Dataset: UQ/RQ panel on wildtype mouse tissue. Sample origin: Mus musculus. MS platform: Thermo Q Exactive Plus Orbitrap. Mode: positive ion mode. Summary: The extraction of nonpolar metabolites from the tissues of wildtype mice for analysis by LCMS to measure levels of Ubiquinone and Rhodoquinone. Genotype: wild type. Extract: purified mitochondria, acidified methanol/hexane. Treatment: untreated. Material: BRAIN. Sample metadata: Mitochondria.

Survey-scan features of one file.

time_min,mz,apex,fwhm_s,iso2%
11.22,796.038,3.8e4,2,-
11.22,680.471,3.5e4,1,-
11.22,704.561,8.9e4,2,-
11.22,906.598,5.1e4,1,-
11.22,950.749,3.9e4,4,-
11.22,944.490,4.1e4,2,-
11.22,840.558,7.1e4,7,-
11.22,623.505,5.2e4,3,-
11.22,857.512,4.3e4,2,-
11.23,744.556,7.4e4,7,-
11.23,718.575,4.9e4,2,-
11.23,899.498,3.7e4,1,-
11.23,718.567,4.7e4,3,-
11.24,760.291,4.9e4,14,-
11.24,793.153,4.6e4,1,-
11.24,717.597,5.2e4,2,-
11.24,798.536,6.7e4,1,-
11.24,705.576,4.2e4,11,-
11.24,813.548,6.6e4,5,-
11.24,856.542,5.5e4,1,-
11.24,928.579,4.2e4,2,-
11.24,750.646,3.5e4,2,-
11.25,906.608,4.3e4,2,-
11.25,898.722,4.3e4,10,-
11.25,779.568,6.8e4,1,-
11.25,773.526,4.7e4,1,-
11.26,867.492,3.1e4,3,-
11.26,855.573,1.2e5,5,-
11.26,858.510,8.8e4,1,-
11.26,914.453,6.9e4,19,-
11.26,833.247,3.2e4,4,-
11.26,887.554,1.1e5,1,-
11.26,820.607,1.1e5,3,-
11.26,794.862,4.8e4,5,-
11.26,804.028,4.8e4,4,-
11.26,886.731,4.1e4,9,-
11.26,872.706,3.8e4,3,-
11.26,866.647,3.2e4,3,-
11.26,882.536,1.4e5,3,-
11.26,798.534,3.8e4,1,-
11.27,803.549,4.4e4,1,-
11.27,888.573,4.1e4,1,-
11.27,802.567,5.7e4,5,-
11.27,613.525,3.6e4,4,-
11.27,911.558,3.5e4,1,-
11.27,793.153,4.9e4,1,-
11.28,734.840,5.2e4,22,-
11.28,805.558,4.8e4,4,-
11.28,750.684,3.5e4,2,-
11.28,856.561,6.1e4,3,-
11.28,717.583,5.8e4,4,-
11.28,772.528,6.7e4,1,-
11.28,928.577,4.8e4,1,-
11.29,718.574,5.1e4,2,-
11.29,874.491,4.4e4,4,-
11.29,976.760,4.0e4,7,-
11.29,862.508,6.8e4,3,-
11.29,841.554,4.2e4,1,-
11.29,858.509,7.7e4,1,-
11.30,910.541,3.9e4,3,-
11.30,821.597,5.2e4,3,-
11.30,744.552,5.8e4,1,-
11.30,832.242,4.0e4,2,-
11.30,882.538,1.3e5,1,-
11.30,839.545,7.3e4,14,-
11.30,802.556,7.3e4,2,-
11.30,862.521,5.4e4,2,-
11.30,750.684,3.4e4,9,-
11.31,908.518,9.1e4,12,-
11.31,890.462,6.8e4,25,-
11.31,803.571,5.2e4,2,-
11.31,862.507,8.3e4,4,-
11.31,813.020,3.5e4,2,-
11.32,866.645,3.3e4,1,-
11.32,858.524,9.8e4,6,-
11.32,744.561,5.4e4,1,-
11.32,793.154,4.7e4,2,-
11.32,863.527,4.4e4,4,-
11.33,888.562,7.0e4,6,-
11.33,779.558,9.0e4,8,-
11.33,676.516,3.4e4,2,-
11.33,882.510,1.3e5,1,-
11.33,820.608,9.8e4,2,-
11.33,718.573,4.4e4,1,-
11.34,813.022,3.9e4,3,-
11.34,773.518,3.6e4,4,-
11.34,840.555,7.5e4,5,-
11.34,886.545,5.7e4,9,-
11.34,867.486,4.1e4,2,-
11.34,976.760,3.3e4,4,-
11.35,798.548,6.4e4,4,-
11.35,872.705,3.7e4,8,-
11.35,768.659,6.4e4,3,-
11.35,862.518,5.9e4,1,-
11.35,820.586,8.7e4,1,-
11.35,856.568,6.8e4,2,-
11.35,874.487,4.2e4,1,-
11.35,886.729,3.5e4,2,-
11.35,912.744,3.2e4,1,-
11.36,772.514,8.5e4,5,-
11.36,856.576,7.6e4,1,-
11.36,950.748,3.8e4,9,-
11.36,906.610,6.9e4,1,-
11.36,821.601,4.1e4,1,-
11.36,886.566,7.7e4,2,-
11.36,851.473,5.0e4,8,-
11.37,858.520,1.1e5,2,-
11.37,802.565,6.5e4,2,-
11.37,793.036,5.4e4,3,-
11.37,803.556,5.4e4,2,-
11.38,720.586,1.3e5,2,-
11.38,863.530,4.7e4,1,-
11.38,885.737,3.2e4,3,-
11.38,793.154,4.7e4,2,-
11.38,869.472,3.8e4,4,-
11.38,862.506,6.6e4,0,-
11.39,928.580,7.0e4,10,-
11.39,804.028,3.7e4,5,-
11.39,820.604,1.2e5,6,-
11.39,792.072,5.1e4,1,-
11.39,886.544,7.4e4,4,-
11.39,890.448,6.8e4,4,-
11.39,906.595,5.5e4,9,-
11.40,821.602,4.5e4,3,-
11.40,852.499,7.4e4,15,-
11.40,863.516,3.8e4,2,-
11.40,822.476,3.5e4,1,-
11.41,772.530,7.1e4,2,-
11.41,882.536,1.1e5,1,-
11.41,820.588,1.0e5,4,-
11.41,802.556,6.9e4,1,-
11.41,911.554,5.1e4,10,-
11.41,805.563,5.6e4,9,-
11.41,874.495,4.9e4,3,-
11.42,744.559,6.3e4,5,-
11.42,882.510,1.3e5,3,-
11.42,928.603,6.3e4,1,-
11.42,885.738,3.5e4,3,-
11.42,620.435,3.2e4,14,-
11.43,813.548,8.1e4,12,-
11.43,803.567,6.6e4,3,-
11.43,773.522,4.2e4,2,-
11.43,734.777,4.1e4,1,-
11.43,867.489,3.2e4,1,-
11.43,890.462,6.1e4,3,-
11.43,862.514,7.2e4,5,-
11.43,768.784,4.4e4,2,-
11.44,925.517,3.4e4,2,-
11.44,718.544,8.2e4,3,-
11.44,950.751,3.9e4,4,-
11.44,906.614,8.5e4,3,-
11.44,874.487,4.4e4,3,-
11.44,912.552,3.4e4,1,-
11.44,808.014,3.3e4,1,-
11.45,863.533,3.6e4,1,-
11.45,820.607,1.1e5,1,-
11.45,772.552,8.4e4,2,-
11.46,803.549,5.7e4,1,-
11.46,886.542,7.4e4,1,-
11.46,793.035,5.3e4,3,-
11.46,882.510,1.3e5,1,-
11.46,773.530,4.0e4,1,-
11.47,857.521,4.2e4,10,-
11.47,924.730,3.3e4,4,-
11.48,803.569,5.6e4,1,-
11.48,907.536,3.6e4,1,-
11.49,856.571,8.3e4,7,-
11.49,719.541,6.4e4,2,-
11.49,889.575,6.1e4,1,-
11.49,734.777,4.2e4,1,-
